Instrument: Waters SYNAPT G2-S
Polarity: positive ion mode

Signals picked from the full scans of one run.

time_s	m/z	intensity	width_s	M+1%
617	919.709	3.7e2	24	-
617	781.583	3.3e2	9	-
617	659.523	3.3e2	9	-
617	659.417	3.0e2	9	-
618	705.507	7.8e2	5	-
618	683.498	4.4e2	4	-
618	614.480	3.6e2	18	-
618	151.097	3.5e2	29	-
618	635.394	3.2e2	4	-
618	598.632	3.1e2	9	-
618	870.656	3.1e2	17	-
618	482.405	2.8e2	27	-
618	900.804	2.7e2	6	-
619	554.462	4.7e2	7	-
619	732.501	4.4e2	20	-
619	173.079	3.6e2	80	-
619	859.714	3.3e2	51	-
619	273.167	2.8e2	11	-
621	420.344	1.4e3	4	36
621	436.319	7.2e2	3	-
621	846.699	4.9e2	49	-
621	855.682	4.7e2	7	-
621	842.673	2.8e2	44	-
622	607.441	9.5e2	3	-
622	523.339	7.0e2	5	-
622	859.610	6.6e2	6	-
622	443.302	4.9e2	9	-
622	507.365	4.0e2	7	-
622	841.657	3.1e2	9	-
622	820.731	2.8e2	8	-
622	875.575	2.7e2	14	-
623	859.604	1.1e3	14	67
623	716.534	3.7e2	6	-
623	862.785	2.9e2	5	-
624	562.915	2.7e3	3	-
624	612.556	1.6e3	4	31
624	687.201	7.1e2	13	-
624	638.483	5.6e2	5	-
624	533.312	5.1e2	6	-
624	705.514	3.0e2	19	-
625	684.202	2.2e3	14	-
625	759.228	6.0e2	14	-
625	845.684	6.0e2	6	-
625	789.636	5.5e2	43	-
625	717.506	4.4e2	5	-
625	539.378	4.4e2	30	-
625	865.678	3.1e2	5	-
625	148.087	2.7e2	15	-
626	540.900	4.1e3	4	52
626	719.517	4.1e2	5	-
626	843.671	3.6e2	14	-
626	790.593	3.3e2	8	-
626	813.694	3.2e2	16	-
626	908.710	3.2e2	10	-
626	761.573	3.1e2	16	-
627	606.466	2.4e3	9	59
627	1036.772	1.5e3	4	-
627	597.955	4.8e2	8	72
627	652.414	4.1e2	6	-
627	379.195	3.2e2	24	-
627	638.393	2.9e2	24	-
627	646.465	2.7e2	7	-
628	505.388	5.2e3	5	57
628	496.875	4.4e3	5	-
628	685.202	1.7e3	14	64
628	682.507	6.4e2	31	-
628	1046.759	5.4e2	9	-
628	792.671	3.0e2	11	-
628	663.454	3.0e2	25	-
628	759.557	2.7e2	8	-
629	948.719	3.6e3	5	44
629	419.315	7.1e2	12	-
629	860.615	4.7e2	4	-
629	275.165	4.3e2	7	-
629	797.739	3.4e2	39	-
629	817.675	3.3e2	9	-
629	870.739	3.2e2	30	72
629	482.405	2.9e2	67	-
629	350.254	2.8e2	8	-
631	1002.728	1.1e3	11	47
631	768.708	5.4e2	6	-
631	858.707	4.6e2	10	-
631	829.674	4.4e2	14	-
631	557.409	4.1e2	62	-
631	523.472	4.0e2	41	-
631	823.753	4.0e2	39	-
631	815.661	3.8e2	8	-
631	851.787	3.7e2	21	-
631	810.601	3.6e2	15	-
631	898.779	3.6e2	13	-
631	522.384	3.3e2	14	-
631	199.181	3.3e2	59	-
631	822.743	3.3e2	8	-
631	809.737	3.1e2	9	-
631	921.732	3.1e2	23	81
631	877.807	3.0e2	7	-
631	484.253	2.8e2	11	-
631	640.590	2.7e2	23	-
632	958.703	2.1e3	9	55
632	758.220	1.6e3	24	66
632	395.167	5.2e2	37	-
632	701.526	3.9e2	45	-
632	363.311	3.8e2	14	-
632	1002.715	3.1e2	7	-
632	621.449	3.0e2	23	-
632	780.705	2.8e2	6	-
632	820.563	2.7e2	17	-
633	860.666	5.3e3	4	48
633	526.430	3.6e2	33	-
633	523.338	3.2e2	15	-
634	816.641	5.2e3	4	47
634	914.676	4.3e3	7	52
634	447.403	1.1e3	5	-
634	820.652	4.9e2	16	42
634	814.585	4.7e2	29	-
634	393.298	3.8e2	34	-
634	806.721	3.2e2	33	-
634	917.692	3.0e2	6	-
635	772.614	3.0e3	4	69
635	760.220	1.0e3	24	46
635	770.555	4.9e2	8	-
635	473.307	4.8e2	47	-
635	439.194	4.0e2	43	-
635	872.722	3.6e2	18	-
635	881.749	3.6e2	10	-
635	898.769	3.3e2	21	-
635	795.724	3.2e2	14	-
635	936.614	2.9e2	5	-
635	952.722	2.8e2	20	-
635	710.591	2.7e2	5	-
636	459.278	4.9e2	12	-
636	533.307	4.2e2	13	-
636	775.620	3.8e2	12	-
636	133.064	2.8e2	27	-
636	539.370	2.7e2	10	-
637	728.586	3.4e3	4	33
637	684.206	6.8e2	9	-
637	916.687	6.1e2	6	-
637	964.760	3.8e2	15	70
637	539.384	3.5e2	12	-
637	935.606	3.0e2	10	-
637	790.643	2.7e2	33	-
638	891.579	5.9e2	9	63
638	776.532	4.8e2	26	-
638	908.698	4.1e2	7	-
638	686.553	3.9e2	24	-
638	799.680	3.2e2	34	-
638	598.629	3.2e2	14	-
638	787.677	2.7e2	24	-
639	964.769	4.6e2	27	58
639	700.570	3.0e2	17	-
639	538.366	2.7e2	11	-
640	640.535	2.4e3	4	29
640	847.558	1.0e3	10	48
640	684.574	4.5e2	8	-
640	831.580	4.0e2	8	-
640	702.534	3.7e2	22	-
640	638.474	3.6e2	7	-
640	187.144	2.9e2	33	-
641	847.550	9.8e2	8	51
641	481.471	6.6e2	5	-
641	577.330	4.7e2	7	-
641	583.404	4.2e2	37	-
641	831.664	3.7e2	12	-
641	909.703	3.0e2	23	-
641	561.361	2.8e2	23	-
642	505.183	7.1e2	60	-
642	792.590	7.0e2	10	-
642	542.566	5.5e2	5	-
642	682.514	4.9e2	9	-
642	872.661	4.8e2	8	-
642	855.680	3.8e2	18	-
642	883.718	3.1e2	15	-
642	577.518	3.0e2	17	-
643	445.259	5.9e2	5	-
643	817.674	5.0e2	13	-
643	588.550	5.0e2	4	-
643	794.726	4.5e2	19	-
643	789.626	3.3e2	12	-
643	903.740	2.8e2	6	-
644	610.183	4.2e3	8	58
644	635.487	2.4e3	10	65
644	803.526	1.4e3	8	58
644	447.405	8.3e2	8	-
644	565.565	5.6e2	7	-
644	539.377	5.3e2	20	-
644	489.282	4.8e2	22	-
644	512.415	4.2e2	46	-
644	594.367	3.1e2	54	-
644	839.662	2.9e2	18	-
644	355.070	2.9e2	9	-
644	733.505	2.7e2	9	-
645	843.683	8.5e2	26	-
645	471.287	7.6e2	12	38
645	587.548	7.0e2	9	45
645	787.551	5.9e2	6	-
645	877.808	3.3e2	10	-
645	788.569	3.2e2	11	-
645	825.779	3.2e2	13	-
645	875.787	2.7e2	8	-
